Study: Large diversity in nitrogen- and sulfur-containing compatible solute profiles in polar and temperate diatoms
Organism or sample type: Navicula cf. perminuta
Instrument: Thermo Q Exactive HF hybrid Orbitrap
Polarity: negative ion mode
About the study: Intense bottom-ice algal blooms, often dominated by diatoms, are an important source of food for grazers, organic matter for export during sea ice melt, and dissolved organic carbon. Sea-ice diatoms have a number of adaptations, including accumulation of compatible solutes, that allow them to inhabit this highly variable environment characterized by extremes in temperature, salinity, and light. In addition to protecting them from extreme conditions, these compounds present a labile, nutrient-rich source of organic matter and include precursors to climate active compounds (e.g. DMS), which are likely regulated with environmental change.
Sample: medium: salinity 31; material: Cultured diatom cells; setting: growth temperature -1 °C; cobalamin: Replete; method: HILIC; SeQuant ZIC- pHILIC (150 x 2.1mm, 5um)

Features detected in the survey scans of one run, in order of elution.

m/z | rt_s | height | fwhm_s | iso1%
94.029 | 889 | 1.3e5 | 6 | -
79.956 | 889 | 1.3e5 | 5 | -
74.993 | 889 | 9.6e4 | 6 | -
404.132 | 890 | 3.1e5 | 11 | -
116.934 | 890 | 1.2e5 | 7 | -
158.934 | 892 | 4.0e5 | 57 | -
93.008 | 892 | 3.1e5 | 31 | -
112.039 | 892 | 9.4e4 | 11 | -
101.060 | 892 | 9.4e4 | 13 | -
184.985 | 894 | 9.9e4 | 10 | -
61.008 | 895 | 2.2e5 | 12 | -
99.925 | 895 | 1.9e5 | 26 | -
85.028 | 895 | 1.1e5 | 16 | -
72.992 | 895 | 1.1e5 | 16 | -
147.029 | 895 | 9.0e4 | 8 | -
110.035 | 897 | 3.5e5 | 13 | -
121.040 | 897 | 3.1e5 | 45 | -
60.957 | 897 | 2.4e5 | 11 | -
97.040 | 897 | 2.0e5 | 5 | -
164.046 | 897 | 1.8e5 | 7 | -
127.050 | 897 | 1.3e5 | 7 | -
130.040 | 898 | 6.4e5 | 9 | -
190.073 | 898 | 2.1e5 | 16 | -
184.062 | 898 | 1.5e5 | 6 | -
94.029 | 898 | 1.3e5 | 4 | -
95.975 | 898 | 1.2e5 | 15 | -
178.062 | 898 | 1.0e5 | 7 | -
211.074 | 898 | 8.5e4 | 7 | -
171.067 | 899 | 5.4e5 | 9 | -
162.067 | 899 | 3.0e5 | 19 | -
146.072 | 899 | 2.9e5 | 12 | -
198.078 | 899 | 2.8e5 | 9 | -
173.046 | 899 | 2.3e5 | 7 | -
135.056 | 899 | 1.6e5 | 16 | -
183.067 | 899 | 1.4e5 | 7 | -
60.974 | 899 | 1.3e5 | 4 | -
191.057 | 899 | 1.1e5 | 18 | -
194.906 | 900 | 5.7e5 | 49 | -
90.009 | 901 | 4.8e5 | 7 | -
119.024 | 901 | 2.9e5 | 5 | -
116.024 | 901 | 2.8e5 | 9 | -
160.051 | 901 | 2.6e5 | 8 | -
133.040 | 901 | 2.2e5 | 22 | -
210.078 | 901 | 1.9e5 | 9 | -
89.013 | 901 | 1.8e5 | 18 | -
108.039 | 901 | 1.5e5 | 11 | -
254.857 | 901 | 1.2e5 | 5 | -
225.089 | 901 | 1.1e5 | 11 | -
249.970 | 902 | 1.7e5 | 137 | -
61.009 | 902 | 1.6e5 | 11 | -
80.011 | 902 | 1.6e5 | 34 | -
133.059 | 902 | 1.2e5 | 13 | -
283.638 | 902 | 1.0e5 | 13 | -
135.944 | 903 | 4.7e5 | 54 | -
122.967 | 903 | 2.2e5 | 71 | -
258.882 | 903 | 1.4e5 | 22 | -
237.125 | 903 | 1.4e5 | 7 | -
192.910 | 904 | 2.6e5 | 53 | -
123.901 | 904 | 1.5e5 | 108 | -
60.967 | 905 | 2.9e5 | 47 | -
114.935 | 905 | 1.7e5 | 16 | -
115.003 | 905 | 1.0e5 | 6 | -
88.987 | 906 | 5.0e5 | 15 | -
71.013 | 906 | 2.2e5 | 45 | -
164.082 | 906 | 1.0e5 | 18 | -
129.018 | 906 | 9.9e4 | 7 | -
66.009 | 907 | 5.2e5 | 16 | -
108.019 | 907 | 4.7e5 | 8 | -
69.008 | 907 | 2.4e5 | 10 | -
67.029 | 907 | 2.1e5 | 13 | -
188.939 | 907 | 1.3e5 | 47 | -
92.024 | 908 | 5.8e5 | 25 | -
122.035 | 908 | 5.7e5 | 10 | -
60.869 | 908 | 5.6e5 | 26 | -
166.062 | 908 | 1.9e5 | 36 | -
158.047 | 908 | 1.3e5 | 13 | -
140.046 | 909 | 1.6e5 | 6 | -
164.046 | 909 | 1.5e5 | 6 | -
113.035 | 909 | 1.4e5 | 12 | -
174.067 | 909 | 1.3e5 | 7 | -
138.030 | 909 | 1.2e5 | 10 | -
206.163 | 909 | 1.2e5 | 14 | -
148.952 | 909 | 9.6e4 | 21 | -
61.017 | 910 | 3.7e5 | 26 | -
458.249 | 911 | 3.5e5 | 16 | -
172.957 | 911 | 3.2e5 | 24 | -
134.035 | 912 | 5.9e5 | 23 | -
146.035 | 912 | 1.8e5 | 24 | -
139.050 | 912 | 1.5e5 | 13 | -
112.039 | 912 | 1.3e5 | 5 | -
203.094 | 912 | 9.7e4 | 18 | -
216.089 | 913 | 1.7e5 | 53 | -
201.078 | 913 | 1.6e5 | 36 | -
228.089 | 913 | 1.3e5 | 8 | -
105.935 | 913 | 1.2e5 | 15 | -
191.094 | 913 | 9.2e4 | 10 | -
262.908 | 916 | 1.3e5 | 24 | -
74.993 | 918 | 1.2e5 | 10 | -
158.993 | 919 | 1.4e5 | 14 | -
115.075 | 920 | 1.3e5 | 33 | -
339.904 | 920 | 1.3e5 | 8 | -
222.915 | 921 | 2.5e5 | 19 | -
224.906 | 921 | 2.3e5 | 45 | -
84.008 | 921 | 1.2e5 | 6 | -
140.046 | 921 | 1.1e5 | 7 | -
95.979 | 922 | 2.4e5 | 116 | -
114.935 | 922 | 1.5e5 | 13 | -
228.932 | 922 | 1.3e5 | 39 | -
115.003 | 923 | 7.6e4 | 8 | -
101.023 | 924 | 2.0e5 | 84 | -
160.062 | 924 | 8.3e4 | 6 | -
143.107 | 924 | 1.6e5 | 19 | -
195.905 | 924 | 9.6e4 | 11 | -
214.080 | 925 | 2.5e5 | 13 | -
133.040 | 925 | 2.3e5 | 11 | -
98.963 | 925 | 1.2e5 | 11 | -
80.011 | 925 | 1.1e5 | 8 | -
72.008 | 926 | 1.8e5 | 23 | -
112.039 | 926 | 1.1e5 | 15 | -
175.062 | 927 | 4.4e5 | 11 | -
189.078 | 927 | 4.1e5 | 7 | -
186.078 | 927 | 4.1e5 | 11 | -
149.046 | 927 | 3.7e5 | 7 | -
162.067 | 927 | 3.5e5 | 8 | -
144.056 | 927 | 3.3e5 | 8 | -
90.009 | 927 | 2.9e5 | 7 | -
202.073 | 927 | 2.9e5 | 11 | -
187.062 | 927 | 2.8e5 | 8 | -
61.998 | 927 | 2.3e5 | 7 | -
111.019 | 927 | 2.2e5 | 10 | -
173.046 | 927 | 2.1e5 | 8 | -
119.024 | 927 | 2.1e5 | 11 | -
184.063 | 927 | 2.1e5 | 9 | -
71.013 | 927 | 1.9e5 | 68 | -
185.083 | 927 | 1.8e5 | 7 | -
116.024 | 927 | 1.5e5 | 13 | -
119.060 | 927 | 1.5e5 | 10 | -
150.030 | 927 | 1.4e5 | 15 | -
89.013 | 927 | 1.4e5 | 11 | -
258.882 | 927 | 1.3e5 | 11 | -
152.046 | 927 | 1.3e5 | 8 | -
165.078 | 927 | 1.1e5 | 10 | -
110.035 | 929 | 5.5e5 | 7 | -
61.002 | 929 | 4.9e5 | 5 | -
95.024 | 929 | 4.4e5 | 9 | -
66.009 | 929 | 3.8e5 | 7 | -
177.078 | 929 | 3.3e5 | 9 | -
198.078 | 929 | 3.2e5 | 7 | -
61.027 | 929 | 2.6e5 | 13 | -
190.073 | 929 | 1.9e5 | 13 | -
133.059 | 929 | 1.7e5 | 9 | -
173.083 | 929 | 1.7e5 | 8 | -
73.028 | 929 | 1.4e5 | 7 | -
139.050 | 929 | 1.4e5 | 10 | -
210.078 | 929 | 1.2e5 | 10 | -
161.083 | 929 | 1.2e5 | 12 | -
84.019 | 929 | 1.2e5 | 14 | -
87.019 | 930 | 1.5e5 | 37 | -
60.975 | 931 | 1.6e5 | 9 | -
64.000 | 932 | 1.6e5 | 7 | -
88.003 | 933 | 1.1e5 | 20 | -
60.869 | 935 | 5.2e5 | 17 | -
61.017 | 935 | 2.7e5 | 15 | -
154.947 | 935 | 1.7e5 | 52 | -
101.060 | 935 | 1.3e5 | 7 | -
116.933 | 935 | 1.0e5 | 17 | -
61.004 | 936 | 1.9e5 | 13 | -
94.029 | 938 | 1.2e5 | 19 | -
121.028 | 939 | 4.1e5 | 16 | -
61.027 | 939 | 2.4e5 | 11 | -
115.039 | 939 | 1.7e5 | 108 | -
60.957 | 940 | 3.8e5 | 49 | -
60.979 | 940 | 2.4e5 | 17 | -
213.074 | 940 | 2.2e5 | 10 | -
227.478 | 940 | 2.0e5 | 24 | -
114.935 | 940 | 1.7e5 | 17 | -
76.003 | 940 | 1.6e5 | 9 | -
98.035 | 941 | 1.7e5 | 19 | -
87.044 | 941 | 1.3e5 | 6 | -
116.024 | 943 | 2.1e5 | 14 | -
60.974 | 943 | 1.8e5 | 6 | -
173.083 | 943 | 1.6e5 | 9 | -
96.056 | 943 | 1.6e5 | 43 | -
84.008 | 943 | 1.5e5 | 26 | -
228.089 | 943 | 1.3e5 | 6 | -
110.043 | 943 | 1.0e5 | 5 | -
118.040 | 944 | 4.6e5 | 9 | -
61.009 | 944 | 1.7e5 | 9 | -
160.051 | 944 | 1.3e5 | 8 | -
210.078 | 944 | 1.1e5 | 6 | -
165.078 | 945 | 1.1e5 | 17 | -
227.474 | 947 | 1.7e5 | 21 | -
89.013 | 947 | 1.3e5 | 10 | -
61.017 | 948 | 1.9e5 | 5 | -
66.009 | 950 | 4.4e5 | 11 | -
113.035 | 950 | 3.0e5 | 5 | -
111.055 | 950 | 2.9e5 | 9 | -
134.072 | 950 | 2.2e5 | 8 | -
93.008 | 950 | 2.1e5 | 8 | -
173.083 | 950 | 2.0e5 | 22 | -
201.078 | 950 | 1.8e5 | 12 | -
127.050 | 950 | 1.6e5 | 14 | -
140.046 | 950 | 1.6e5 | 8 | -
152.046 | 950 | 1.5e5 | 19 | -
112.039 | 950 | 1.4e5 | 8 | -
110.024 | 950 | 1.2e5 | 9 | -
113.023 | 950 | 1.2e5 | 7 | -
135.055 | 950 | 1.1e5 | 15 | -
61.027 | 951 | 2.9e5 | 32 | -
94.029 | 952 | 1.2e5 | 6 | -
200.094 | 952 | 9.6e4 | 8 | -
60.979 | 954 | 2.5e5 | 11 | -
133.040 | 954 | 2.0e5 | 19 | -
96.976 | 954 | 1.7e5 | 33 | -
72.008 | 955 | 1.2e5 | 8 | -
112.998 | 955 | 1.2e5 | 6 | -
60.957 | 956 | 3.3e5 | 33 | -
101.060 | 958 | 1.4e5 | 9 | -
60.869 | 959 | 4.9e5 | 11 | -
107.037 | 959 | 1.2e5 | 8 | -
61.008 | 960 | 1.3e5 | 6 | -
138.019 | 961 | 9.4e4 | 6 | -
227.477 | 962 | 2.0e5 | 35 | -
123.019 | 962 | 1.0e5 | 19 | -
61.027 | 963 | 3.0e5 | 19 | -
61.998 | 963 | 1.9e5 | 8 | -
117.018 | 963 | 1.9e5 | 16 | -
91.021 | 963 | 1.4e5 | 22 | -
110.043 | 963 | 1.0e5 | 11 | -
80.011 | 963 | 1.6e5 | 19 | -
112.998 | 963 | 1.5e5 | 6 | -
237.125 | 963 | 1.4e5 | 65 | -
116.933 | 963 | 1.1e5 | 11 | -
135.944 | 964 | 5.4e5 | 127 | -
114.935 | 964 | 2.4e5 | 24 | -
183.067 | 964 | 1.3e5 | 8 | -
129.091 | 964 | 9.9e4 | 7 | -
61.017 | 965 | 3.3e5 | 9 | -
131.082 | 966 | 5.9e5 | 26 | -
60.967 | 966 | 3.9e5 | 17 | -
202.073 | 967 | 1.7e5 | 20 | -
203.094 | 967 | 1.3e5 | 8 | -
85.028 | 967 | 1.2e5 | 13 | -
171.012 | 967 | 1.0e5 | 19 | -
110.024 | 967 | 8.2e4 | 8 | -
90.009 | 970 | 2.4e5 | 30 | -
60.973 | 971 | 1.4e5 | 21 | -
143.107 | 971 | 1.3e5 | 24 | -
209.009 | 971 | 1.0e5 | 12 | -
214.081 | 973 | 2.0e5 | 9 | -
116.933 | 973 | 1.2e5 | 8 | -
61.004 | 975 | 2.7e5 | 8 | -
61.009 | 975 | 1.5e5 | 21 | -
113.023 | 975 | 1.5e5 | 14 | -
61.027 | 976 | 2.9e5 | 5 | -
88.987 | 976 | 1.1e5 | 14 | -
87.019 | 976 | 9.7e4 | 7 | -
216.089 | 977 | 1.7e5 | 29 | -
72.008 | 977 | 1.3e5 | 9 | -
108.039 | 977 | 1.1e5 | 10 | -
131.035 | 978 | 5.4e5 | 7 | -
201.078 | 978 | 1.4e5 | 17 | -
88.003 | 978 | 1.3e5 | 10 | -
85.028 | 979 | 9.6e4 | 16 | -
61.027 | 980 | 2.9e5 | 15 | -
133.013 | 980 | 1.2e5 | 8 | -
112.985 | 980 | 1.1e5 | 8 | -
137.940 | 981 | 2.7e5 | 68 | -
138.019 | 981 | 9.3e4 | 5 | -
171.067 | 982 | 5.4e5 | 7 | -
61.006 | 982 | 2.2e5 | 15 | -
133.040 | 982 | 2.0e5 | 20 | -
108.056 | 982 | 1.9e5 | 28 | -
60.974 | 982 | 1.5e5 | 27 | -
206.163 | 982 | 9.6e4 | 6 | -
101.060 | 983 | 1.3e5 | 12 | -
67.029 | 985 | 2.6e5 | 9 | -
134.071 | 985 | 1.9e5 | 12 | -
110.043 | 985 | 1.4e5 | 10 | -
72.992 | 985 | 1.2e5 | 8 | -
110.024 | 985 | 1.2e5 | 11 | -
91.021 | 985 | 1.1e5 | 13 | -
339.904 | 985 | 1.0e5 | 8 | -
98.035 | 985 | 8.9e4 | 8 | -
143.107 | 986 | 1.5e5 | 11 | -
73.028 | 987 | 1.4e5 | 16 | -
87.044 | 987 | 1.2e5 | 15 | -
205.073 | 988 | 1.5e5 | 11 | -
138.030 | 988 | 1.1e5 | 13 | -
237.125 | 988 | 1.1e5 | 29 | -
96.976 | 990 | 1.5e5 | 13 | -
161.083 | 991 | 1.7e5 | 18 | -
188.057 | 991 | 1.6e5 | 16 | -
204.089 | 991 | 1.4e5 | 10 | -
112.985 | 991 | 1.1e5 | 7 | -
88.003 | 992 | 1.3e5 | 10 | -
141.019 | 992 | 1.1e5 | 9 | -
115.075 | 993 | 1.5e5 | 44 | -
127.050 | 993 | 1.4e5 | 8 | -
200.094 | 994 | 1.1e5 | 14 | -
256.891 | 994 | 1.0e5 | 10 | -
60.869 | 995 | 6.6e5 | 16 | -
60.957 | 996 | 3.0e5 | 29 | -
96.969 | 996 | 2.2e5 | 95 | -
87.019 | 996 | 1.3e5 | 21 | -
78.958 | 996 | 1.1e5 | 7 | -
174.067 | 997 | 2.1e5 | 8 | -
133.059 | 997 | 1.6e5 | 15 | -
158.046 | 997 | 1.4e5 | 9 | -
230.105 | 997 | 9.3e4 | 8 | -
118.040 | 998 | 5.6e5 | 5 | -
227.473 | 998 | 2.0e5 | 51 | -
156.056 | 998 | 1.8e5 | 9 | -
141.001 | 998 | 1.5e5 | 107 | -
178.062 | 998 | 1.5e5 | 14 | -
216.909 | 998 | 1.4e5 | 30 | -
225.004 | 999 | 1.6e5 | 6 | -
116.934 | 999 | 9.3e4 | 8 | -
154.947 | 1000 | 1.3e5 | 79 | -
61.010 | 1001 | 1.5e5 | 29 | -
60.978 | 1002 | 3.5e5 | 14 | -
192.910 | 1002 | 2.2e5 | 76 | -
166.054 | 1004 | 2.0e5 | 197 | -
60.869 | 1005 | 5.3e5 | 13 | -
198.078 | 1005 | 2.9e5 | 6 | -
224.906 | 1005 | 2.2e5 | 54 | -
96.976 | 1005 | 1.2e5 | 9 | -
74.993 | 1005 | 9.6e4 | 8 | -
262.908 | 1007 | 2.5e5 | 21 | -
61.027 | 1009 | 2.6e5 | 9 | -
133.040 | 1009 | 2.6e5 | 6 | -
238.892 | 1009 | 2.1e5 | 12 | -
115.039 | 1009 | 1.6e5 | 57 | -
61.010 | 1009 | 1.5e5 | 9 | -
60.974 | 1009 | 1.4e5 | 14 | -
98.024 | 1010 | 6.3e5 | 141 | -
93.008 | 1010 | 6.0e5 | 6 | -
162.067 | 1010 | 5.7e5 | 5 | -
65.997 | 1010 | 5.5e5 | 9 | -
121.040 | 1010 | 5.1e5 | 9 | -
99.019 | 1010 | 5.0e5 | 6 | -
189.078 | 1010 | 5.0e5 | 5 | -
177.078 | 1010 | 4.6e5 | 4 | -
111.055 | 1010 | 4.5e5 | 20 | -
161.046 | 1010 | 4.2e5 | 6 | -
187.062 | 1010 | 4.1e5 | 4 | -
160.051 | 1010 | 3.9e5 | 8 | -
173.046 | 1010 | 3.9e5 | 5 | -
138.066 | 1010 | 3.8e5 | 9 | -
116.024 | 1010 | 3.8e5 | 8 | -
111.019 | 1010 | 3.8e5 | 10 | -
119.024 | 1010 | 3.6e5 | 12 | -
172.062 | 1010 | 3.4e5 | 18 | -
89.013 | 1010 | 3.3e5 | 11 | -
202.073 | 1010 | 3.3e5 | 13 | -
166.062 | 1010 | 3.1e5 | 8 | -
190.073 | 1010 | 3.1e5 | 10 | -
146.035 | 1010 | 2.9e5 | 8 | -
201.078 | 1010 | 2.8e5 | 4 | -
164.046 | 1010 | 2.8e5 | 12 | -
152.046 | 1010 | 2.8e5 | 28 | -
184.062 | 1010 | 2.7e5 | 12 | -
113.035 | 1010 | 2.5e5 | 28 | -
214.081 | 1010 | 2.5e5 | 19 | -
150.030 | 1010 | 2.4e5 | 31 | -
173.083 | 1010 | 2.4e5 | 38 | -
158.047 | 1010 | 2.2e5 | 8 | -
138.030 | 1010 | 2.2e5 | 12 | -
205.073 | 1010 | 2.2e5 | 8 | -
135.055 | 1010 | 1.8e5 | 43 | -
84.008 | 1010 | 1.8e5 | 14 | -
210.078 | 1010 | 1.8e5 | 18 | -
179.057 | 1010 | 1.8e5 | 12 | -
228.089 | 1010 | 1.8e5 | 30 | -
165.078 | 1010 | 1.8e5 | 40 | -
191.057 | 1010 | 1.8e5 | 13 | -
123.019 | 1010 | 1.7e5 | 37 | -
117.019 | 1010 | 1.7e5 | 26 | -
112.039 | 1010 | 1.6e5 | 24 | -
88.003 | 1010 | 1.4e5 | 17 | -
183.067 | 1010 | 1.4e5 | 20 | -
101.060 | 1010 | 1.2e5 | 6 | -
191.019 | 1010 | 1.1e5 | 20 | -
89.023 | 1010 | 1.0e5 | 14 | -
137.035 | 1012 | 3.3e5 | 6 | -
140.046 | 1012 | 2.8e5 | 14 | -
72.008 | 1012 | 2.3e5 | 25 | -
71.013 | 1012 | 2.2e5 | 55 | -
135.030 | 1012 | 2.1e5 | 6 | -
134.071 | 1012 | 2.0e5 | 22 | -
85.028 | 1012 | 1.2e5 | 20 | -
61.017 | 1013 | 3.9e5 | 10 | -
61.027 | 1013 | 3.1e5 | 19 | -
226.054 | 1013 | 3.0e5 | 30 | -
60.967 | 1014 | 3.2e5 | 8 | -
112.985 | 1014 | 1.1e5 | 10 | -
258.882 | 1017 | 1.7e5 | 38 | -
115.075 | 1018 | 1.3e5 | 25 | -
108.019 | 1019 | 5.4e5 | 8 | -
82.040 | 1019 | 5.3e5 | 10 | -
